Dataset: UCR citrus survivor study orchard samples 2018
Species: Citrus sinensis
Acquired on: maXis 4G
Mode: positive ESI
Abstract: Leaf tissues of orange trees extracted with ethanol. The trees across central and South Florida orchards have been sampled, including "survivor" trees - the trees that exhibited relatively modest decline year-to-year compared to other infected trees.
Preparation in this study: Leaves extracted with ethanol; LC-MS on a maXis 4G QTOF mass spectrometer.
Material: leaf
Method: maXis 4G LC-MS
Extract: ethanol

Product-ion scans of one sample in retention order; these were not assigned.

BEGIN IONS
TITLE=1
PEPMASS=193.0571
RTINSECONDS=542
170.041 999
161.037 991
115.029 500
135.044 491
99.040 346
129.026 346
179.046 346
191.051 346
182.051 330
143.025 322
134.019 314
156.093 298
105.069 274
150.106 274
165.074 274
185.060 274
118.042 266
151.070 250
END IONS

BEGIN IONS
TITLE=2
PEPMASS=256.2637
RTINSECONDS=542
256.264 999
229.049 179
88.076 122
205.050 85
227.070 55
189.054 53
244.074 43
201.054 41
217.050 39
213.053 39
203.072 29
217.085 29
243.063 28
219.066 20
226.053 19
199.072 19
172.167 19
202.026 19
END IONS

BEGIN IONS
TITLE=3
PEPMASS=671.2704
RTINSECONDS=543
625.234 999
626.233 518
537.217 348
671.273 279
347.256 266
598.238 263
627.283 259
465.228 240
628.282 216
597.232 205
257.126 198
494.224 198
349.145 191
627.228 144
345.228 131
538.220 131
464.213 124
495.192 124
END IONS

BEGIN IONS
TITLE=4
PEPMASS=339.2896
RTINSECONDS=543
339.286 999
337.142 390
225.094 216
135.119 193
140.947 174
236.206 170
151.006 166
121.101 162
213.056 162
317.164 162
169.995 158
318.131 158
181.078 147
131.006 143
203.037 143
119.084 135
187.040 135
282.277 135
END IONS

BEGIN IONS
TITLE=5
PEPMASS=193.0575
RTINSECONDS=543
135.043 999
161.035 271
129.021 208
170.042 167
155.033 156
149.008 149
147.044 141
185.057 137
125.963 130
107.050 119
165.052 108
147.069 97
133.101 93
183.077 93
129.052 82
178.030 74
151.950 63
END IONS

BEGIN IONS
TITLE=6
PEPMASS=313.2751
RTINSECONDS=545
313.276 999
259.097 428
135.008 252
298.112 239
257.086 220
201.057 211
215.038 203
285.945 189
295.145 189
229.088 185
109.103 175
215.067 166
85.100 162
122.100 162
147.018 162
189.055 162
121.100 158
123.104 153
END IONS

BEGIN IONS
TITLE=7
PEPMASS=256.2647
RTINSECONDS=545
229.050 999
256.264 375
205.048 289
227.073 274
244.073 205
217.049 178
201.054 169
243.066 154
202.025 115
241.086 106
189.056 99
231.061 92
217.086 80
226.067 70
95.082 66
97.100 66
182.955 65
189.999 64
END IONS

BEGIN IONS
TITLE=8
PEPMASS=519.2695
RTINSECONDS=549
519.270 999
265.090 280
215.033 234
209.116 205
177.093 183
259.092 180
498.420 163
517.334 163
149.101 148
260.184 148
488.316 148
260.086 143
487.285 140
112.994 137
149.123 137
487.345 134
148.085 131
321.147 126
END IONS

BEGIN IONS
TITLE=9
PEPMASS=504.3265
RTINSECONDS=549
504.325 999
281.079 270
265.087 258
259.087 146
260.099 137
501.332 137
299.097 117
501.247 116
242.107 114
308.226 92
175.110 89
181.114 80
183.067 76
245.120 75
251.072 73
168.925 71
388.180 71
231.078 69
END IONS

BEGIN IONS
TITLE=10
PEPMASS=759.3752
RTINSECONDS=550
608.261 999
609.261 536
475.219 184
607.256 169
535.233 155
476.223 100
549.250 98
610.273 89
550.244 71
473.192 57
259.100 56
419.217 56
503.221 56
447.216 55
521.212 51
433.203 49
432.199 47
656.153 44
END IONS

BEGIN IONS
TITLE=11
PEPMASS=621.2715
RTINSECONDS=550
621.269 999
547.235 236
433.204 128
521.252 96
519.246 87
548.232 71
549.256 70
446.211 68
593.273 61
431.192 60
461.194 55
419.226 52
447.229 49
575.219 47
503.232 42
388.169 40
417.171 40
311.194 40
END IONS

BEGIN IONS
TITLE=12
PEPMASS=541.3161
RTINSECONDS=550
541.320 999
281.077 838
539.295 124
280.132 121
223.090 110
373.125 110
299.093 98
429.227 89
323.144 77
487.756 75
313.041 74
495.191 71
539.170 70
253.141 68
149.129 65
245.116 64
326.156 64
149.059 62
END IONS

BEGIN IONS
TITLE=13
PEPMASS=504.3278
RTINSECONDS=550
504.329 999
281.076 362
265.078 359
501.224 206
149.132 195
259.098 195
301.157 172
177.051 156
331.212 156
277.168 153
131.000 149
371.043 149
384.084 149
435.215 149
229.051 141
258.226 141
341.123 141
329.141 137
END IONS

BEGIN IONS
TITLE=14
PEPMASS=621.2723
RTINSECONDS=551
621.275 999
547.238 171
548.238 133
521.257 124
593.275 106
447.219 101
433.200 96
519.242 80
446.204 79
474.202 70
549.251 67
461.200 67
419.218 61
448.218 53
475.246 53
405.208 49
431.186 44
405.170 41
END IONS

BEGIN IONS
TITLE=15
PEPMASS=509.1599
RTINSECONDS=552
281.077 999
251.067 475
313.212 278
265.085 267
282.085 267
299.089 237
507.292 231
342.269 188
471.306 188
314.201 179
507.243 167
428.730 144
170.106 141
381.186 141
331.214 138
360.079 135
153.128 126
263.033 123
END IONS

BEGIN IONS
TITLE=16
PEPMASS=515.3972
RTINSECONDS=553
350.259 999
350.759 445
351.263 158
231.145 93
331.217 92
295.194 83
313.205 79
112.027 66
515.402 65
359.260 50
387.242 48
131.001 46
223.048 45
351.767 35
240.147 34
371.772 25
359.773 24
296.190 23
END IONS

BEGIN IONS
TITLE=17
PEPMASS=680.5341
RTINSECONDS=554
353.266 999
354.269 158
350.256 121
515.398 58
350.760 51
349.140 47
515.900 45
516.400 28
231.143 20
END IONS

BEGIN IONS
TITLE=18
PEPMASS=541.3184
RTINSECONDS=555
541.318 999
281.079 813
373.131 236
209.079 161
223.097 142
299.085 125
137.059 115
239.004 111
169.016 92
183.081 92
415.211 92
163.071 90
255.115 90
539.241 88
141.052 82
300.119 81
124.049 79
337.229 79
END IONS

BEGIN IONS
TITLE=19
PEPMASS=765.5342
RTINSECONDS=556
765.533 999
281.078 38
123.078 19
419.134 17
509.277 16
215.031 16
331.220 15
504.134 15
120.989 12
327.178 11
420.148 11
151.147 11
337.106 11
424.998 11
251.068 11
523.076 11
656.147 11
237.079 10
END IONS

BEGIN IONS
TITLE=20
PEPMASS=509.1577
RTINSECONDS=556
281.080 999
251.066 561
267.096 311
299.088 281
269.079 266
265.091 243
282.087 211
229.087 157
252.073 148
283.080 93
151.126 88
301.141 79
494.336 77
97.073 72
170.073 70
420.198 70
429.135 69
443.029 69
END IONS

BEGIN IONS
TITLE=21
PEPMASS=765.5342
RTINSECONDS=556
765.534 999
763.396 13
565.126 12
293.975 10
351.661 9
647.845 8
763.346 8
583.139 8
656.145 8
751.263 8
97.065 8
218.930 8
349.147 8
251.073 8
265.087 8
277.235 8
281.077 8
614.143 8
END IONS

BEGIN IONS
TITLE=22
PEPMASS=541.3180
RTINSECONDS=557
541.317 999
281.080 364
282.081 212
373.130 193
223.095 136
182.055 100
259.097 82
331.048 74
299.087 69
300.096 66
260.094 58
229.084 55
309.136 54
265.135 52
210.087 51
248.022 49
341.159 48
139.009 47
END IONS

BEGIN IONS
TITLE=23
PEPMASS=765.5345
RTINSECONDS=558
765.535 999
282.083 28
414.041 14
269.117 14
437.005 13
761.385 13
183.081 13
739.073 13
530.274 12
701.979 12
422.682 12
437.206 12
763.492 12
207.032 11
283.165 11
335.259 11
382.185 11
663.492 11
END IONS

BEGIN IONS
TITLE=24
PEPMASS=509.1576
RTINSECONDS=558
281.079 999
229.087 615
251.073 500
299.092 356
265.080 315
269.082 209
252.069 206
282.082 161
435.257 135
230.083 132
139.005 126
282.281 124
91.017 117
256.260 106
361.137 102
387.074 100
95.091 96
97.062 93
END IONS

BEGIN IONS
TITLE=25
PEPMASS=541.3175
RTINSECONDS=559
541.316 999
281.076 335
373.131 221
210.088 113
209.078 111
229.091 107
282.079 95
123.040 86
299.095 79
331.048 76
497.279 73
374.145 72
498.291 72
283.119 68
223.093 66
257.166 58
377.178 57
515.273 57
END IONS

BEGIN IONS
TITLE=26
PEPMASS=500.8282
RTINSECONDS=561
500.827 999
486.831 64
430.286 56
373.742 50
487.834 46
430.788 45
345.734 30
374.248 29
402.275 28
340.218 24
259.096 23
444.287 23
478.313 23
297.699 22
374.753 21
364.756 18
401.770 17
256.156 17
END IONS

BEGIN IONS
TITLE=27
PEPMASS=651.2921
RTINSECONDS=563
651.295 999
607.256 717
498.166 263
608.261 206
499.171 199
337.145 160
547.240 140
185.021 90
321.156 72
447.221 64
519.236 60
474.212 51
500.181 49
503.247 47
416.205 47
197.025 46
545.217 44
431.186 43
END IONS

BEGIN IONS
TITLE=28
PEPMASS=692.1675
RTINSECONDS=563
692.166 999
642.134 233
632.136 133
660.138 111
689.399 88
634.078 86
603.136 82
466.246 80
601.130 72
448.164 71
469.127 71
147.076 70
295.205 70
349.250 70
622.179 68
634.153 64
662.132 64
611.100 63
END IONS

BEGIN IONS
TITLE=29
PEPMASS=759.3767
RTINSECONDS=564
608.262 999
609.268 348
535.241 228
607.256 128
475.213 125
476.212 111
610.270 101
447.215 91
549.261 73
417.168 66
203.182 50
433.209 48
579.246 48
537.242 44
493.224 43
755.495 43
654.138 42
548.247 38
END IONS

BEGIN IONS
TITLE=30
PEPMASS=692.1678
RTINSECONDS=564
692.167 999
642.130 156
644.135 144
662.135 75
632.151 62
588.122 58
464.137 57
534.141 57
462.248 56
633.158 56
689.456 55
652.180 53
677.152 53
349.158 52
689.259 50
381.157 48
604.121 48
676.104 48
END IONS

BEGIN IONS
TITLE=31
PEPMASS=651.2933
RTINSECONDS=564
651.292 999
607.255 719
499.173 245
498.165 243
446.203 196
547.241 158
635.286 155
337.136 153
460.206 153
201.013 151
279.106 139
575.279 139
447.208 134
264.027 127
503.212 118
367.179 108
608.250 106
225.107 104
END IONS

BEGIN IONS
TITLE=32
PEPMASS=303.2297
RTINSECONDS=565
303.231 999
245.113 160
213.054 82
284.820 75
209.942 69
290.096 69
285.007 64
237.134 62
243.054 62
281.964 57
191.088 55
291.686 55
119.085 50
243.174 50
200.069 49
272.076 49
163.079 45
215.919 45
END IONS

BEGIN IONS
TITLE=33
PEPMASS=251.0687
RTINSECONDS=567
251.070 999
140.980 148
234.109 117
111.045 90
191.994 90
166.094 82
177.055 74
191.108 51
END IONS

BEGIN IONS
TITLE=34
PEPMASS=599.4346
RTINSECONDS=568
337.205 999
319.194 420
338.208 238
355.210 105
320.198 78
345.236 54
337.160 45
596.312 45
229.085 37
356.228 35
145.102 33
221.157 33
401.116 31
178.065 28
321.219 26
284.151 26
562.309 26
377.237 25
END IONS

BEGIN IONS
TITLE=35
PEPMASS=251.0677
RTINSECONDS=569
251.068 999
235.141 100
119.049 98
173.083 76
208.146 76
195.063 72
134.061 65
126.986 61
195.099 61
249.100 61
197.136 54
193.123 50
117.070 26
END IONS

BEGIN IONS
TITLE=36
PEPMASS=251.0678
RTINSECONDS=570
251.066 999
177.055 148
216.093 140
195.051 125
121.104 106
189.138 98
165.086 95
172.110 95
123.079 68
209.083 68
143.080 64
END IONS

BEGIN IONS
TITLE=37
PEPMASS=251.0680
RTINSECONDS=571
251.069 999
245.946 118
167.077 110
123.027 107
127.006 84
185.875 73
245.101 62
END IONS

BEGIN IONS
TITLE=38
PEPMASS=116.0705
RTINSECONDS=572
116.070 999
92.946 26
END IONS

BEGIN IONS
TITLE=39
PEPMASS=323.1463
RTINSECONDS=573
323.148 999
281.077 213
239.069 155
177.059 85
183.079 82
297.113 80
271.094 75
121.100 69
243.102 64
159.112 59
213.056 58
282.067 58
283.111 56
109.064 55
153.075 55
215.068 55
277.874 55
300.088 55
END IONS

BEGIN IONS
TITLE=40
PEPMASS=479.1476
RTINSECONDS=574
251.070 999
269.076 260
252.072 177
353.310 160
229.090 110
183.041 95
276.074 65
325.260 56
476.304 55
177.059 53
221.083 53
417.234 51
85.065 50
131.062 50
379.118 50
435.212 49
477.251 46
177.992 45
END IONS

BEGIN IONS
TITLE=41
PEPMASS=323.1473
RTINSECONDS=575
323.144 999
281.079 728
282.083 197
255.070 172
299.086 140
201.167 128
83.019 116
321.244 111
303.052 103
137.059 96
209.079 96
321.081 96
166.098 93
261.114 93
283.104 91
81.071 89
241.046 89
191.074 84
END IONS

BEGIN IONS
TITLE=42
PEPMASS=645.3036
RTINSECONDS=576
645.306 999
642.373 297
615.268 170
641.371 149
643.405 117
411.079 115
452.325 107
224.100 103
349.152 98
474.172 96
442.124 94
643.358 90
99.083 88
345.225 88
628.979 86
113.064 82
418.169 82
450.165 82
END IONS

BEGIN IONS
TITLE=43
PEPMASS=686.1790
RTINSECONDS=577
599.172 999
453.112 529
601.168 504
555.182 461
600.171 326
645.306 257
497.102 236
481.141 233
642.194 209
455.113 195
511.125 176
467.126 175
452.105 169
582.167 165
454.117 164
499.099 163
602.169 153
557.173 150
END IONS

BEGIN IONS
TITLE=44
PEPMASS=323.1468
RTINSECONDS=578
323.147 999
281.080 341
282.082 112
285.106 85
299.085 74
297.122 61
298.993 59
129.069 53
212.857 48
193.061 47
202.170 47
183.087 43
193.083 43
321.252 43
239.072 40
280.126 40
299.062 40
123.044 38
END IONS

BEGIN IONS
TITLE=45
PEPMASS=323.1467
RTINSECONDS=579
323.148 999
281.076 258
299.093 104
271.093 94
217.050 84
297.123 84
255.061 74
273.079 69
241.049 59
228.086 57
263.099 57
166.075 56
300.094 56
270.092 55
321.150 53
205.129 52
321.113 49
185.059 48
END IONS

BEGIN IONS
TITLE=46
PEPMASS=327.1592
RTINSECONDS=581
327.161 999
271.098 296
285.114 187
241.049 173
297.110 159
255.065 132
239.066 120
227.070 111
259.097 77
211.079 77
197.058 75
267.112 71
217.048 70
155.084 59
183.079 47
243.096 47
194.069 44
218.052 39
END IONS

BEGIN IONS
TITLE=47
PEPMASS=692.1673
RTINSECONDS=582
692.172 999
642.135 85
644.129 84
598.141 76
632.144 73
676.150 70
614.140 69
675.143 55
643.133 47
600.142 41
610.160 40
674.137 38
520.154 34
625.149 34
677.163 34
484.870 33
506.138 33
599.142 33
END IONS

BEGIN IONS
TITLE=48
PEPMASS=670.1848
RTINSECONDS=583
652.174 999
592.154 779
654.173 644
594.153 490
653.177 323
593.155 303
505.138 221
520.132 191
547.118 160
491.130 151
522.130 126
521.126 122
655.181 122
476.107 115
518.151 111
345.232 95
477.100 87
533.136 84
END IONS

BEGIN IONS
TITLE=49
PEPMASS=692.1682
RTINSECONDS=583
692.162 999
258.086 327
530.391 234
437.192 221
674.156 212
229.082 199
663.916 190
159.119 186
614.133 177
638.232 177
498.570 172
670.126 172
241.071 168
249.017 168
673.433 164
407.895 159
677.177 159
121.029 155
END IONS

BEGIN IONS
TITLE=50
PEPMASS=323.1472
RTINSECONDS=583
323.143 999
281.073 417
213.057 229
297.118 129
239.071 121
269.112 102
272.077 94
211.079 90
177.057 79
241.056 79
83.087 77
191.071 77
207.083 77
227.070 77
181.167 75
219.172 73
263.065 73
299.085 71
END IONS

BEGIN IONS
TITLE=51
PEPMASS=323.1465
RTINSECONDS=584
323.145 999
281.084 324
227.071 207
285.115 162
243.883 154
155.082 138
229.053 135
187.071 130
213.056 117
321.150 112
209.090 109
263.170 109
237.101 101
243.077 101
265.249 96
307.312 96
308.073 96
191.996 93
END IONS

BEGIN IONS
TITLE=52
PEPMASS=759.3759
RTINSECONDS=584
608.266 999
609.272 426
607.258 234
475.212 219
448.222 153
521.277 150
447.217 149
251.080 110
536.235 107
610.265 93
535.231 82
433.201 81
327.222 80
125.059 78
476.213 77
446.172 72
653.186 70
325.150 66
END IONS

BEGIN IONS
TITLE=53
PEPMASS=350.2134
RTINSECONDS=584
350.217 999
117.072 104
246.124 104
315.106 104
234.103 91
348.295 91
191.109 78
119.081 74
258.117 72
286.071 67
233.178 65
211.857 61
217.197 61
219.091 61
221.203 59
293.127 59
312.131 56
348.192 54
END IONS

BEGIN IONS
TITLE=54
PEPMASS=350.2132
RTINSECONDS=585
350.214 999
331.093 71
176.875 60
293.169 55
235.098 49
268.165 49
309.214 49
116.060 47
237.106 47
179.020 42
251.131 42
214.056 34
263.180 34
148.117 31
83.047 19
END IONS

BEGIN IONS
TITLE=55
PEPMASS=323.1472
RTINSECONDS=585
323.148 999
281.079 367
299.086 161
165.072 136
259.095 116
269.085 110
265.084 102
265.129 67
321.206 67
213.055 65
300.178 63
164.901 60
255.062 60
229.094 59
147.042 57
238.107 54
178.103 53
183.068 53
END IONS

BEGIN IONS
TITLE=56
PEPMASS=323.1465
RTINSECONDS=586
323.148 999
281.080 231
299.092 227
290.188 98
123.045 96
241.049 86
297.111 84
281.295 79
306.300 79
236.106 76
239.079 76
166.961 69
253.089 69
283.804 67
145.028 64
213.055 64
159.080 60
288.030 60
END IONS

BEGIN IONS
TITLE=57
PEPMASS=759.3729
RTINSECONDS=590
608.261 999
475.219 247
609.260 229
110.101 160
593.205 150
200.025 147
560.917 144
146.113 141
610.275 138
636.587 132
757.408 132
280.265 125
337.266 122
211.125 119
266.113 119
430.146 119
447.723 119
759.377 119
END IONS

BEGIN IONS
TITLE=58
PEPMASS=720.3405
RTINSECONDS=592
661.323 999
720.341 899
646.312 230
517.240 228
508.935 191
494.186 158
561.273 150
662.300 147
375.176 144
489.226 142
663.319 142
563.627 133
620.150 130
211.145 125
308.037 125
390.836 119
288.167 117
672.152 117
END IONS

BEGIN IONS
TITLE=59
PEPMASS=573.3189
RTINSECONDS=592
345.240 999
243.172 937
269.075 274
137.056 270
349.142 270
444.120 208
513.245 199
175.109 195
346.241 195
477.147 195
181.083 186
494.769 181
195.052 177
391.989 177
400.815 177
383.977 168
436.322 168
128.062 164
END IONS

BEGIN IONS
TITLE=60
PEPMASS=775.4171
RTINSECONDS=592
335.259 999
183.043 213
336.260 208
611.475 103
163.040 100
117.067 95
508.160 92
201.051 79
414.360 79
643.319 79
625.266 76
257.042 74
209.024 68
525.085 68
459.206 66
278.923 65
145.098 63
316.134 63
END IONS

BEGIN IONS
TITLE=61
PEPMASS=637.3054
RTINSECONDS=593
637.308 999
581.249 835
337.028 548
393.086 444
525.174 393
582.250 167
469.117 152
239.050 138
394.085 138
526.182 136
147.120 129
470.114 126
423.196 119
141.068 93
634.151 86
338.028 83
344.820 81
424.129 81
END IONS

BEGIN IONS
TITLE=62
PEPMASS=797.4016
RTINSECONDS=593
483.248 999
148.998 644
484.246 267
669.480 208
335.259 188
155.074 138
262.918 129
795.486 107
317.983 105
434.203 105
209.087 103
285.150 103
144.103 96
222.056 96
221.118 92
377.683 92
391.221 88
481.686 88
END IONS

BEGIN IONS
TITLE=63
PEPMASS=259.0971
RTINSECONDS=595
259.098 999
229.050 282
205.050 113
227.071 109
217.050 88
189.053 83
243.068 54
244.072 49
257.252 45
201.054 36
230.050 33
213.055 33
177.054 30
89.060 24
215.071 24
202.027 24
173.058 23
229.083 22
END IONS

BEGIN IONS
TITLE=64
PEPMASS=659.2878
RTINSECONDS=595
659.290 999
295.194 202
331.216 118
657.294 104
441.111 94
422.360 82
292.209 72
419.307 70
313.204 62
431.356 60
299.111 59
323.155 57
349.223 55
313.143 54
657.429 54
350.225 51
530.311 50
535.238 50
END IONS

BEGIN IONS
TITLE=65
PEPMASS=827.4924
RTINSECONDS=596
827.496 999
519.292 138
549.270 112
550.269 66
673.261 66
243.087 54
520.296 52
672.258 50
674.259 38
825.488 38
85.027 26
331.188 25
335.261 24
313.207 23
825.559 23
441.113 22
521.311 19
553.301 18
END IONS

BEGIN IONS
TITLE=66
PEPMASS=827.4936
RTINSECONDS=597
827.490 999
549.271 116
673.255 106
282.139 77
824.203 77
488.142 75
553.266 75
351.141 74
493.106 71
285.858 69
551.266 69
365.235 66
369.173 66
523.273 66
541.301 66
611.466 66
775.538 65
672.256 62
END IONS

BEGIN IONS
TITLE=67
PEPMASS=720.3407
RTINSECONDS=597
720.347 999
661.329 834
662.329 289
545.241 250
560.277 148
532.269 103
633.332 101
517.259 100
687.399 97
718.463 80
503.237 79
618.295 77
632.314 73
561.284 68
518.247 66
647.305 65
646.300 65
590.283 61
END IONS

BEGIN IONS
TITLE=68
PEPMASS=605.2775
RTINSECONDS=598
605.278 999
533.254 162
349.139 138
487.254 116
474.240 87
345.241 83
473.231 75
534.260 69
459.225 68
488.250 68
532.234 67
460.228 64
445.197 56
401.122 51
430.215 48
485.243 45
602.452 44
429.213 38
END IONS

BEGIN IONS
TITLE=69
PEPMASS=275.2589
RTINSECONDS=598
266.071 999
106.083 939
213.118 899
231.106 899
224.163 739
144.081 699
201.089 639
82.026 599
225.104 599
138.056 539
202.085 519
229.039 440
250.998 420
END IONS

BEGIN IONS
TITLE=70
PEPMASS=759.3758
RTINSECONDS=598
608.263 999
607.250 393
609.271 258
535.243 144
476.220 128
536.230 118
477.237 113
610.269 106
548.235 97
549.261 88
547.226 79
654.195 66
759.378 65
448.215 58
501.222 58
249.107 55
504.446 55
519.113 55
END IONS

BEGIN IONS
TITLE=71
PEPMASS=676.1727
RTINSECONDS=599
600.163 999
676.172 784
602.160 400
601.157 363
603.161 271
644.144 242
349.143 227
645.148 207
618.153 160
348.218 133
569.597 109
354.144 104
522.593 104
595.173 104
420.298 96
451.338 96
141.981 94
258.160 94
END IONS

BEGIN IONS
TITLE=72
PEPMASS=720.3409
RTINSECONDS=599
720.337 999
661.331 923
662.335 282
460.212 175
517.241 173
545.241 146
590.286 129
646.328 125
560.257 123
560.162 120
432.110 107
502.227 105
618.284 103
532.248 101
448.203 92
486.258 92
562.278 90
283.972 88
END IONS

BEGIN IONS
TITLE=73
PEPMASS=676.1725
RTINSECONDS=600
600.160 999
676.171 862
601.158 303
602.147 262
644.159 187
349.140 168
645.146 140
646.145 140
674.147 86
246.247 81
550.499 71
487.142 67
594.161 62
604.164 62
299.673 60
577.894 59
596.196 59
195.101 56
END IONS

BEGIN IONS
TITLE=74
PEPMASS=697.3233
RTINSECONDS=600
601.249 999
633.273 979
651.285 807
652.287 709
529.217 672
697.319 563
602.240 493
634.286 341
527.201 327
296.716 307
653.300 290
494.155 267
503.205 263
499.206 236
366.120 233
458.221 196
443.180 186
501.230 186
END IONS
